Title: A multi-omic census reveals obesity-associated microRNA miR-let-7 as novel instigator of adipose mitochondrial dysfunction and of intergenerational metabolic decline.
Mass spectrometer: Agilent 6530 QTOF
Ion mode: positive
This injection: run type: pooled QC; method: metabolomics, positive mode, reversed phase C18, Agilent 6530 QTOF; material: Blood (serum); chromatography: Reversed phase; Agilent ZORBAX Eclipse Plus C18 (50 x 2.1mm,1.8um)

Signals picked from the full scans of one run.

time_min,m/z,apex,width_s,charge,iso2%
3.69,123.0566,1.1e3,3,-,-
3.69,334.1813,1.1e3,6,-,-
3.69,99.0439,6.2e2,12,-,-
3.69,104.0703,6.1e2,8,-,-
3.69,152.0275,5.7e2,13,-,-
3.69,224.9909,4.4e2,11,-,-
3.69,130.5213,4.2e2,9,-,-
3.70,159.9673,1.3e3,41,-,-
3.70,186.9674,8.8e2,13,-,-
3.70,138.9670,5.7e2,21,-,-
3.70,183.0947,5.2e2,10,-,-
3.70,208.1331,1.3e3,7,-,-
3.70,183.9874,9.6e2,27,-,-
3.70,186.0785,7.7e2,11,-,-
3.70,88.9825,5.8e2,15,-,-
3.70,139.0460,4.9e2,10,-,-
3.70,153.0316,4.1e2,11,-,-
3.71,90.0090,1.6e3,31,-,-
3.71,151.0375,1.2e3,7,-,-
3.71,171.9930,6.5e2,15,-,-
3.71,88.9800,5.0e2,5,-,-
3.71,90.9768,4.0e2,7,-,-
3.71,172.9565,1.8e3,28,-,-
3.71,130.0456,1.6e3,31,-,-
3.71,106.0480,4.6e2,8,-,-
3.74,234.0825,1.5e3,7,-,-
3.74,142.0551,9.2e2,14,-,-
3.74,186.0734,7.0e2,14,-,-
3.78,89.5841,5.6e2,42,-,-
3.78,420.3164,5.4e2,38,-,-
3.78,147.0768,5.1e2,12,-,-
3.78,160.9644,3.3e2,7,-,-
3.82,100.9311,5.5e2,26,-,-
3.82,98.0581,4.8e2,22,-,-
3.82,190.9717,4.3e2,9,-,-
3.86,139.9663,1.2e3,20,-,-
3.86,113.9601,8.5e2,12,-,-
3.86,236.9430,7.9e2,13,-,-
3.86,85.0283,7.6e2,9,-,-
3.86,72.0807,4.9e2,17,-,-
3.88,197.9954,8.5e2,12,-,-
3.88,234.9963,7.8e2,12,-,-
3.88,199.9916,7.8e2,10,-,-
3.88,132.0002,7.0e2,11,-,-
3.88,158.1067,6.9e2,13,-,-
3.88,156.0426,1.1e3,10,-,-
3.88,151.0336,1.1e3,31,-,-
3.88,123.0611,1.1e3,17,-,-
3.88,72.9372,1.0e3,69,-,-
3.88,199.9962,8.7e2,13,-,-
3.88,124.0850,8.4e2,12,-,-
3.88,128.0688,7.0e2,22,-,-
3.88,301.1252,7.0e2,12,-,-
3.88,147.1141,6.9e2,10,-,-
3.88,69.9938,4.5e2,26,-,-
3.89,184.9849,1.5e3,27,-,-
3.89,152.0253,8.2e2,4,-,-
3.89,441.2998,5.9e2,11,-,-
3.89,65.0193,4.5e2,14,-,-
3.89,122.1740,4.5e2,14,-,-
3.89,104.0115,3.9e2,8,-,-
3.89,58.0284,3.7e2,5,-,-
3.89,91.5052,1.1e3,35,-,-
3.93,231.1681,1.8e3,6,-,-
3.93,263.0781,1.7e3,10,-,-
3.93,229.1545,1.2e3,4,-,-
3.94,110.0120,1.5e3,53,-,-
3.94,207.9856,1.2e3,38,-,-
3.94,196.9927,5.5e2,8,-,-
3.94,72.9846,4.4e2,10,-,-
3.94,271.9148,3.5e2,4,-,-
4.06,199.0268,6.3e2,22,-,-
4.06,86.0970,5.7e2,15,-,-
4.10,333.1167,1.2e3,12,-,-
4.14,113.0574,8.7e2,17,-,-
4.18,61.0403,8.6e2,19,-,-
4.30,243.1221,1.7e3,21,-,-
4.30,181.9864,5.6e2,12,-,-
4.34,124.0851,7.2e2,37,-,-
4.34,100.1850,6.5e2,31,-,-
4.34,102.0880,6.4e2,24,-,-
4.34,109.9457,5.7e2,33,-,-
4.38,167.0123,1.6e3,75,-,-
4.38,109.0763,8.5e2,26,-,-
4.38,143.9583,7.7e2,57,-,-
4.38,89.0080,6.8e2,26,-,-
4.42,309.1306,1.5e3,19,-,-
4.42,102.1273,1.3e3,48,-,-
4.42,115.0764,9.1e2,40,-,-
4.42,142.9619,8.0e2,51,-,-
4.42,140.9643,7.4e2,25,-,-
4.42,122.1407,6.9e2,31,-,-
4.42,183.9889,6.6e2,29,-,-
4.42,86.0960,5.0e2,26,-,-
4.46,171.0972,1.5e3,9,-,-
4.46,139.9625,8.8e2,27,-,-
4.46,113.9638,8.0e2,36,-,-
4.46,169.0785,5.8e2,14,-,-
4.46,132.0017,5.3e2,26,-,-
4.50,151.0367,1.1e3,51,-,-
4.50,199.0954,9.4e2,28,-,-
4.57,183.1024,1.9e3,19,-,-
4.57,695.1502,7.1e2,19,-,-
4.61,199.9897,6.6e2,21,-,-
4.61,199.0289,6.6e2,26,-,-
4.61,281.1301,5.9e2,12,-,-
4.61,181.9876,4.4e2,14,-,-
4.65,60.0459,1.6e3,33,-,-
4.65,130.0435,1.1e3,12,-,-
4.65,149.9505,5.4e2,19,-,-
4.69,59.0613,9.1e2,10,-,-
4.73,146.9801,1.6e3,36,-,-
4.73,61.0387,9.0e2,19,-,-
4.75,716.1184,1.7e3,22,1,-
4.75,103.9561,8.9e2,43,-,-
4.78,147.0769,1.3e3,48,-,-
4.82,166.0838,7.4e2,22,-,-
5.14,348.2171,1.2e3,12,-,-
5.18,165.0938,1.8e3,24,-,-
5.37,440.1857,1.6e3,13,-,-
5.37,101.0794,1.5e3,20,-,-
5.37,694.1454,1.3e3,25,1,-
5.37,195.9915,6.4e2,8,-,-
5.41,924.0193,1.4e3,20,-,-
5.41,122.9637,1.4e3,62,-,-
5.41,72.9379,4.8e2,20,-,-
5.43,120.0626,8.4e2,24,-,-
5.43,81.0695,3.8e2,24,-,-
5.47,716.1222,8.0e2,55,-,-
5.51,93.0697,1.4e3,13,-,-
5.51,103.0544,1.4e3,14,-,-
5.51,172.9535,9.8e2,23,-,-
5.51,149.9852,6.7e2,23,-,-
5.51,155.1060,4.3e2,23,-,-
5.55,68.9940,8.6e2,27,-,-
5.59,84.9600,1.2e3,36,-,-
5.59,362.2200,7.5e2,15,-,-
5.59,42.0350,4.5e2,23,-,-
5.63,151.1109,1.7e3,11,-,-
5.67,263.0771,1.5e3,13,-,-
5.67,549.2134,1.3e3,9,-,-
5.67,317.1385,1.0e3,12,-,-
5.67,353.2226,8.1e2,11,-,-
5.67,133.0995,7.7e2,12,-,-
5.67,124.0842,6.6e2,33,-,-
5.67,151.0319,5.8e2,31,-,-
5.71,97.9688,1.8e3,45,-,-
5.71,81.9381,1.4e3,50,-,-
5.71,944.9900,9.8e2,39,-,-
5.71,505.1875,9.5e2,19,-,-
5.71,152.0292,7.1e2,14,-,-
5.71,544.2528,5.3e2,12,-,-
5.71,113.9624,5.2e2,14,-,-
5.75,214.1781,1.3e3,4,-,-
5.75,350.2000,8.4e2,9,-,-
5.75,96.9616,5.2e2,13,-,-
5.75,168.9191,3.4e2,13,-,-
5.77,185.1166,1.5e3,13,-,-
5.77,110.0109,1.2e3,13,-,-
5.77,172.9579,1.0e3,39,-,-
5.77,69.9956,6.4e2,28,-,-
5.77,461.2640,5.4e2,16,-,-
5.77,180.9895,4.9e2,9,-,-
5.77,275.1229,4.5e2,13,-,-
5.78,90.9800,1.3e3,8,-,-
5.78,253.1390,1.1e3,19,-,-
5.78,109.0762,9.5e2,69,-,-
5.78,159.9683,8.5e2,23,-,-
5.78,358.3645,7.5e2,14,-,-
5.78,88.5111,5.1e2,31,-,-
5.78,263.0747,1.9e3,7,-,-
5.78,302.2669,1.2e3,2,-,-
5.78,98.0602,6.7e2,10,-,-
5.78,111.0778,6.5e2,13,-,-
5.78,137.9643,6.0e2,8,-,-
5.78,108.0787,4.2e2,6,-,-
5.79,333.2050,1.5e3,3,-,-
5.79,447.2843,1.0e3,4,-,-
5.79,205.1557,9.5e2,2,-,-
5.79,365.1866,9.2e2,3,-,-
5.79,224.1700,9.1e2,2,-,-
5.79,147.1142,6.2e2,5,-,-
5.79,122.1786,3.9e2,2,-,-
5.79,571.2559,1.1e3,2,-,-
5.79,959.9709,1.1e3,3,-,-
5.79,173.0785,8.0e2,12,-,-
5.79,509.3068,5.8e2,3,-,-
5.79,230.2481,5.1e2,2,-,-
5.80,283.0725,1.1e3,6,-,-
5.80,359.2029,1.1e3,4,-,-
5.80,147.0741,1.1e3,8,-,-
5.80,230.1719,9.8e2,4,-,-
5.80,199.0945,6.2e2,5,-,-
5.80,116.1074,4.2e2,3,-,-
5.81,195.1323,1.3e3,3,-,-
5.81,261.1333,1.1e3,4,-,-
5.81,154.9679,1.1e3,45,-,-
5.81,457.2648,9.6e2,3,-,-
5.81,379.1829,6.2e2,5,-,-
5.81,72.9376,5.6e2,8,-,-
5.81,378.2207,5.0e2,5,-,-
5.81,90.9344,4.2e2,3,-,-
5.81,196.9945,3.0e2,3,-,-
5.81,382.1961,1.3e3,3,-,-
5.81,318.2636,1.3e3,2,-,-
5.81,383.1973,8.7e2,3,-,-
5.81,434.2148,6.4e2,2,-,-
5.81,174.9510,6.0e2,8,-,-
5.81,572.2585,5.4e2,3,-,-
5.81,425.3132,4.4e2,3,-,-
5.81,128.0707,4.1e2,2,-,-
5.82,167.0128,1.7e3,25,-,-
5.82,175.0732,1.1e3,9,-,-
5.82,505.1801,1.1e3,4,-,-
5.82,90.0089,9.0e2,42,-,-
5.82,98.9808,8.6e2,13,-,-
5.82,169.1230,7.5e2,2,-,-
5.82,360.2291,5.5e2,2,-,-
5.82,528.2251,4.8e2,4,-,-
5.82,130.0062,4.5e2,2,-,-
5.82,152.0249,9.3e2,15,-,-
5.82,183.9881,8.5e2,4,-,-
5.82,362.1972,6.2e2,19,-,-
5.82,143.9605,6.1e2,2,-,-
5.82,108.9621,5.5e2,37,-,-
5.82,286.2754,5.4e2,3,-,-
5.82,544.2588,3.9e2,3,-,-
5.82,292.1496,3.4e2,2,-,-
5.83,353.2372,1.7e3,2,-,-
5.83,356.3493,1.7e3,11,-,-
5.83,280.1846,1.2e3,2,-,-
5.83,397.1705,1.2e3,2,-,-
5.83,546.3518,8.5e2,25,-,-
5.83,454.3312,7.1e2,4,-,-
5.83,200.9927,6.7e2,7,-,-
5.83,87.5105,5.2e2,11,-,-
5.83,374.2760,1.2e3,1,-,-
5.83,325.1664,1.2e3,10,-,-
5.83,349.1890,7.9e2,4,-,-
5.83,399.1936,7.6e2,3,-,-
5.83,461.1569,5.8e2,6,-,-
5.84,195.9937,1.3e3,39,-,-
5.84,265.1473,1.2e3,2,-,-
5.84,100.1852,1.0e3,4,-,-
5.84,151.0341,1.0e3,29,-,-
5.84,367.1856,1.0e3,4,-,-
5.84,181.9877,8.1e2,5,-,-
5.84,368.2741,7.7e2,2,-,-
5.84,172.9550,7.6e2,25,-,-
5.84,116.1029,5.9e2,5,-,-
5.84,119.0890,5.6e2,9,-,-
5.84,431.2588,5.1e2,4,-,-
5.84,109.1001,5.1e2,6,-,-
5.84,924.0154,1.2e3,11,-,-
5.84,549.2164,1.2e3,6,-,-
5.84,354.3366,1.2e3,2,-,-
5.84,68.9935,1.1e3,14,-,-
5.84,116.0707,1.0e3,35,-,-
5.84,355.2530,9.3e2,4,-,-
5.84,139.9651,6.6e2,18,-,-
5.84,446.2441,6.6e2,9,-,-
5.84,185.1135,6.5e2,11,-,-
5.85,61.0084,1.5e3,56,-,-
5.85,229.0398,5.1e2,8,-,-
5.89,467.1763,1.3e3,8,-,-
5.89,469.2120,9.3e2,9,-,-
5.89,144.0371,7.5e2,7,-,-
5.89,430.2673,3.9e2,11,-,-
5.89,374.2059,1.5e3,4,-,-
5.89,341.1818,6.5e2,9,-,-
5.90,98.9837,1.8e3,6,-,-
5.90,261.1301,1.5e3,8,-,-
5.90,312.3219,1.1e3,8,-,-
5.90,195.1273,1.0e3,13,-,-
5.90,172.0953,7.7e2,10,-,-
5.90,716.1175,7.5e2,23,-,-
5.90,445.2629,6.7e2,23,-,-
5.90,122.1428,6.6e2,9,-,-
5.94,96.9640,3.4e2,9,-,-
5.96,151.1021,6.4e2,11,-,-
5.98,369.2143,8.9e2,7,-,-
5.98,390.1892,8.5e2,12,-,-
5.98,349.2049,8.3e2,7,-,-
5.98,359.2021,8.2e2,9,-,-
6.01,124.0866,7.3e2,32,-,-
6.05,295.2286,1.1e3,12,-,-
6.05,356.3519,9.3e2,11,-,-
6.05,615.2615,5.6e2,15,-,-
6.05,177.1155,5.2e2,16,-,-
6.09,307.1037,6.3e2,14,-,-
6.09,551.2690,4.1e2,11,-,-
6.09,149.9855,3.8e2,18,-,-
6.13,349.1905,1.1e3,11,-,-
6.13,115.0810,6.9e2,23,-,-
6.13,174.9528,6.9e2,22,-,-
6.13,588.2857,6.6e2,28,-,-
6.13,172.0983,6.6e2,12,-,-
6.13,455.3039,4.9e2,17,-,-
6.16,571.2476,1.2e3,15,-,-
6.16,302.3004,9.5e2,20,-,-
6.16,525.3703,7.9e2,41,-,-
6.16,89.0084,4.9e2,11,-,-
6.16,498.3459,4.8e2,16,-,-
6.19,102.0869,8.9e2,15,-,-
6.19,99.9681,6.8e2,26,-,-
6.23,369.2222,1.5e3,7,-,-
6.23,100.1865,1.2e3,13,-,-
6.23,152.0231,8.7e2,23,-,-
6.23,413.2629,8.0e2,18,-,-
6.23,546.3542,7.7e2,5,-,-
6.23,376.3222,6.5e2,20,-,-
6.23,61.0423,5.5e2,20,-,-
6.23,229.0435,5.1e2,29,-,-
6.23,339.2747,4.9e2,17,-,-
6.24,353.2265,1.8e3,13,-,-
6.24,397.1889,1.4e3,13,-,-
6.24,307.1895,8.7e2,5,-,-
6.24,481.2402,7.7e2,13,-,-
6.24,505.1819,6.6e2,39,-,-
6.24,135.0022,5.5e2,13,-,-
6.24,521.2308,3.7e2,16,-,-
6.26,558.4181,1.5e3,7,1,-
6.26,156.0413,1.5e3,48,-,-
6.26,274.2001,1.4e3,8,-,-
6.26,323.1847,1.4e3,7,-,-
6.26,385.2037,1.2e3,16,-,-
6.26,393.2356,1.0e3,14,-,-
6.26,475.2713,7.0e2,7,-,-
6.26,352.3356,6.3e2,7,-,-
6.26,156.1180,5.1e2,7,-,-
6.26,82.0247,4.3e2,23,-,-
6.30,113.0602,1.6e3,7,-,-
6.30,395.2494,1.4e3,9,-,-
6.30,143.9605,9.1e2,30,-,-
6.30,470.3303,8.4e2,7,-,-
6.30,760.5895,3.8e2,9,-,-
6.31,577.2770,1.2e3,7,-,-
6.31,593.2355,8.2e2,26,-,-
6.31,91.0038,6.0e2,5,-,-
6.31,224.9880,5.5e2,20,-,-
6.31,564.3616,4.9e2,19,-,-
6.31,132.1009,1.5e3,85,-,-
6.31,338.2612,1.2e3,11,-,-
6.31,173.0808,1.1e3,3,-,-
6.31,291.1531,8.1e2,8,-,-
6.31,348.2074,7.3e2,3,-,-
6.31,151.0309,6.4e2,8,-,-
6.35,369.2269,1.8e3,20,-,-
6.35,571.2540,9.0e2,14,-,-
6.36,403.2347,1.1e3,16,-,-
6.36,483.2219,9.5e2,15,-,-
6.36,301.1969,9.0e2,7,-,-
6.36,194.1322,8.3e2,17,-,-
6.36,716.1244,8.0e2,25,-,-
6.36,159.0229,7.9e2,10,-,-
6.36,493.2410,1.8e3,7,-,-
6.36,503.1455,1.2e3,23,-,-
6.36,151.1077,9.6e2,11,-,-
6.36,496.3373,8.1e2,19,-,-
6.36,527.2309,7.4e2,9,-,-
6.36,556.3968,7.4e2,14,-,-
6.40,614.4461,9.6e2,27,-,-
6.40,341.3600,8.9e2,7,-,-
6.40,570.4228,8.8e2,13,-,-
6.40,385.1946,8.7e2,12,-,-
6.40,289.1688,7.5e2,13,-,-
6.40,123.0793,6.2e2,16,-,-
6.42,443.2920,1.9e3,12,-,-
6.42,549.2133,6.8e2,13,-,-
6.42,435.2194,5.8e2,9,-,-
6.42,157.1052,5.1e2,16,-,-
6.46,473.1395,1.7e3,9,-,-
6.46,748.4340,9.0e2,16,-,-
6.46,336.2140,7.0e2,17,-,-
6.46,489.2855,6.5e2,17,-,-
6.50,358.3661,1.4e3,9,-,-
6.50,528.3788,1.1e3,10,-,-
6.50,445.2739,6.9e2,11,-,-
6.50,123.0531,6.5e2,18,-,-
6.50,238.1785,5.3e2,17,-,-
6.54,283.1921,1.7e3,4,-,-
6.54,559.2302,1.7e3,4,-,-
6.54,333.2054,1.6e3,44,-,-
6.54,80.9465,7.7e2,40,-,-
6.54,304.1748,7.6e2,11,-,-
6.56,239.1535,9.7e2,14,-,-
6.56,347.2094,9.0e2,20,-,-
6.56,105.0419,4.7e2,25,-,-
6.57,153.1267,1.2e3,13,-,-
6.57,172.0941,1.2e3,55,-,-
6.57,422.3214,1.2e3,15,-,-
6.57,226.9531,1.1e3,10,-,-
6.57,285.1965,9.7e2,7,-,-
6.57,464.3688,8.3e2,28,-,-
6.57,464.2862,7.0e2,13,-,-
6.57,140.9935,4.0e2,15,-,-
6.58,205.1460,1.2e3,7,-,-
6.58,471.1708,1.2e3,17,-,-
6.58,423.2295,9.2e2,4,-,-
6.58,717.5118,8.4e2,5,-,-
